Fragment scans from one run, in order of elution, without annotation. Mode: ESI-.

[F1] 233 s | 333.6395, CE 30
{[253.050, 999], [254.053, 177]}

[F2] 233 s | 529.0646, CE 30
{[58.921, 836], [124.007, 502], [273.076, 999], [353.032, 543]}

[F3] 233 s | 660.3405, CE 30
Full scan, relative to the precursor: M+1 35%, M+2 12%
{[660.042, 6], [660.338, 999], [660.569, 6], [660.630, 7]}

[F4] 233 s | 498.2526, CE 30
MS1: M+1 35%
{[55.362, 42], [498.251, 999]}

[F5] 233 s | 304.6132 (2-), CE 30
{[79.957, 5], [80.965, 33], [96.960, 55], [223.134, 16], [304.613, 999], [511.258, 6], [512.266, 43], [513.269, 14]}

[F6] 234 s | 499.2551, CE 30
{[55.474, 42], [499.254, 999]}

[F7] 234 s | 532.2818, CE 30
{[80.965, 433], [85.009, 390], [85.029, 999], [129.019, 475], [177.056, 369]}

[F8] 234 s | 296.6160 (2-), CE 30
{[96.960, 37], [98.956, 6], [113.024, 14], [296.616, 999], [493.244, 5], [495.250, 9], [496.272, 27], [497.276, 8]}

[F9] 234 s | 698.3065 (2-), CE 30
{[150.185, 43], [150.297, 27], [161.045, 25], [179.056, 54], [221.066, 96], [263.076, 36], [552.269, 22], [633.294, 27], [633.793, 24], [991.476, 21], [1009.500, 35], [1105.533, 25], [1187.603, 19], [1249.588, 21], [1291.593, 76], [1292.590, 45], [1309.624, 31], [1333.600, 35], [1334.594, 28], [1351.615, 999], [1352.614, 637], [1353.603, 85]}

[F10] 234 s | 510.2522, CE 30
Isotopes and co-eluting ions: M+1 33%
{[56.696, 42], [510.251, 999]}

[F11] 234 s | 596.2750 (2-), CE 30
{[131.034, 89], [143.034, 63], [161.045, 120], [471.241, 701], [471.742, 337], [514.283, 50], [516.287, 84], [528.261, 162], [543.262, 59], [552.267, 786], [552.768, 442], [573.273, 75], [811.446, 442], [812.448, 173], [925.476, 146], [926.481, 64], [943.487, 999], [944.490, 453], [1087.528, 551], [1088.532, 282], [1147.550, 644], [1148.553, 384]}

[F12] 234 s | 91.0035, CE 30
{[44.998, 999]}

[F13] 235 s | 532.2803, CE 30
{[59.143, 32], [59.255, 84], [532.280, 999]}

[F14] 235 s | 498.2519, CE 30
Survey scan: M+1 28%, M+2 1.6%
{[76.111, 225], [79.958, 333], [96.960, 534], [107.866, 206], [124.007, 240], [125.059, 222], [125.070, 340], [282.011, 245], [330.967, 218], [353.153, 999], [361.358, 232]}

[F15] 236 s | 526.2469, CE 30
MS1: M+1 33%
{[122.975, 8], [124.007, 61], [152.996, 12], [193.035, 8], [508.236, 8], [526.246, 999]}

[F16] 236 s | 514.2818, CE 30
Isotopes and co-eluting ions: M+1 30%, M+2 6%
{[514.080, 7], [514.282, 999], [514.442, 7], [514.482, 7]}

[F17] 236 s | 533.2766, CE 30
{[122.976, 7], [124.971, 12], [145.098, 55], [533.278, 999]}

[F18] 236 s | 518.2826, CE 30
{[517.286, 371], [518.080, 6], [518.286, 999], [518.492, 6]}

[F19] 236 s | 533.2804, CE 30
{[122.976, 6], [124.971, 13], [145.098, 46], [533.278, 999]}

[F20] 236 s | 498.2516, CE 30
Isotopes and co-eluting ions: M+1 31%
{[55.362, 42], [498.251, 999]}

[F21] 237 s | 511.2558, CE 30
{[56.920, 37], [124.007, 6], [493.246, 7], [511.255, 999]}

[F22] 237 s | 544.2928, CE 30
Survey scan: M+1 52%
{[60.478, 41], [544.293, 999]}

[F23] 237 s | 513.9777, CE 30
{[57.144, 999]}

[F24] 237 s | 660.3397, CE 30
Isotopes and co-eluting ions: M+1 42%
{[152.995, 7], [171.006, 13], [569.205, 7], [570.206, 17], [643.164, 8], [660.341, 999]}

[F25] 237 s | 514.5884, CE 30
{[514.081, 7], [514.283, 999], [514.444, 6], [514.484, 8]}

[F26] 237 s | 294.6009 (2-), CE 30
{[79.957, 21], [80.965, 20], [96.960, 999], [294.600, 91], [492.241, 983], [493.244, 278], [494.248, 29], [508.238, 11]}

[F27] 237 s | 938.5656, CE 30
{[423.167, 19], [514.283, 999], [515.286, 94], [516.286, 28]}

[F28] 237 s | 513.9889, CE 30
{[514.080, 7], [514.282, 999], [514.443, 6], [514.484, 7]}

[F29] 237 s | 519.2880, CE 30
{[271.060, 16], [519.289, 999]}

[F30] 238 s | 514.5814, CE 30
{[514.081, 6], [514.282, 999], [514.443, 6], [514.484, 7]}

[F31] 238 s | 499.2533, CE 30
{[55.362, 11], [55.474, 39], [55.586, 15], [80.965, 6], [499.255, 999]}

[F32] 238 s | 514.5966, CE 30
{[57.144, 999]}

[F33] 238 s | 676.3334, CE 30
{[676.031, 7], [676.093, 6], [676.334, 999], [676.640, 8]}

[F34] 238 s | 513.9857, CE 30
{[57.144, 999]}

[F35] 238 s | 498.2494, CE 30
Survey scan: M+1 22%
{[55.362, 44], [498.250, 999]}

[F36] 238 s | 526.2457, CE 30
{[122.975, 9], [124.007, 25], [152.996, 8], [508.233, 14], [526.246, 999]}

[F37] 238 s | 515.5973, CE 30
{[514.283, 14], [515.087, 7], [515.286, 999], [515.443, 5], [515.488, 7]}

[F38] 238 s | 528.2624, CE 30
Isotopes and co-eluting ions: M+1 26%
{[122.976, 5], [528.262, 999]}

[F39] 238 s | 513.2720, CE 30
{[56.920, 33], [57.031, 37], [161.107, 7], [513.271, 999]}

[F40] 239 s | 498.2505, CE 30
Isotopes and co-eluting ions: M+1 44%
{[55.362, 46], [498.250, 999]}

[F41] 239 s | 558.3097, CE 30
{[62.031, 5], [62.036, 41], [558.309, 999]}

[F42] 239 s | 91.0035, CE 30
{[44.998, 999]}

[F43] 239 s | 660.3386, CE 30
{[484.196, 7], [642.160, 9], [660.340, 999]}

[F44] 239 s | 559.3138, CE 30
{[62.035, 14], [80.965, 7], [96.960, 9], [496.266, 13], [559.320, 999]}

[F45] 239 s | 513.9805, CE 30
{[57.144, 999]}

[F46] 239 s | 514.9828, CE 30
{[514.080, 7], [514.282, 999], [514.442, 7], [514.483, 8], [515.286, 184]}

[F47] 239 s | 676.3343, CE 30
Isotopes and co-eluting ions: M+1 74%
{[75.150, 41], [75.261, 115], [514.282, 9], [644.092, 5], [676.336, 999]}

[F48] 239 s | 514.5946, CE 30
{[514.080, 7], [514.282, 999], [514.443, 7], [514.483, 8]}

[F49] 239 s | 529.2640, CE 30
{[58.921, 19], [122.975, 18], [273.077, 12], [529.265, 999]}

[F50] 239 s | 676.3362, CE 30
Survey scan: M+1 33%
{[676.030, 7], [676.091, 6], [676.334, 999], [676.570, 5], [676.638, 7]}

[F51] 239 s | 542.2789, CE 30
{[60.254, 42], [542.278, 999]}

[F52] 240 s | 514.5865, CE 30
{[514.080, 7], [514.282, 999], [514.443, 7], [514.483, 8]}

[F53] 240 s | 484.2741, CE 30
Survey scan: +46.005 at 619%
{[78.959, 13], [152.996, 10], [171.006, 23], [392.191, 16], [484.272, 999]}

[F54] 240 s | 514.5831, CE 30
{[514.080, 6], [514.282, 999], [514.442, 7], [514.482, 8]}

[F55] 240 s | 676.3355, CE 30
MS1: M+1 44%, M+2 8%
{[300.133, 284], [311.826, 273], [514.272, 322], [515.286, 999]}

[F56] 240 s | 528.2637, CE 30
{[122.976, 13], [528.262, 999]}

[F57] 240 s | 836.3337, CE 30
{[241.087, 22], [321.043, 756], [322.046, 33], [514.282, 999], [515.286, 81]}

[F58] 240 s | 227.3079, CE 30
{[74.995, 170], [79.958, 437], [80.965, 625], [181.071, 438], [188.031, 999], [209.118, 176]}

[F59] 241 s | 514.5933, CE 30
{[514.080, 7], [514.282, 999], [514.443, 7], [514.482, 7]}

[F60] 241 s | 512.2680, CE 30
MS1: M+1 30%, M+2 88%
{[56.916, 6], [56.920, 42], [512.266, 999]}

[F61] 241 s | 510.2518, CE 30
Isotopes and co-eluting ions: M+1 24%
{[56.696, 43], [510.251, 999]}

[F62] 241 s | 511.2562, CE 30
{[56.916, 22], [56.920, 178], [128.072, 9], [335.221, 6], [511.255, 999]}

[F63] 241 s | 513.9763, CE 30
{[513.272, 9], [514.080, 7], [514.282, 999], [514.443, 6]}

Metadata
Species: Mus musculus
Instrument: Thermo Orbitrap Exploris 120
Preparation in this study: Ileal contents extracted with 80% methanol-water by vortex and ultrasonication at low temperature; ACQUITY UPLC HSS T3 column; Thermo Orbitrap Exploris 120, DDA, positive and negative HESI modes; QC injected periodically.
Sample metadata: dose: 24 mg/kg; material: ileal contents; time: 8 weeks; extract: 80% methanol-water; strain: C57BL/6J; treatment: sodium fluoride (gavage)
Project: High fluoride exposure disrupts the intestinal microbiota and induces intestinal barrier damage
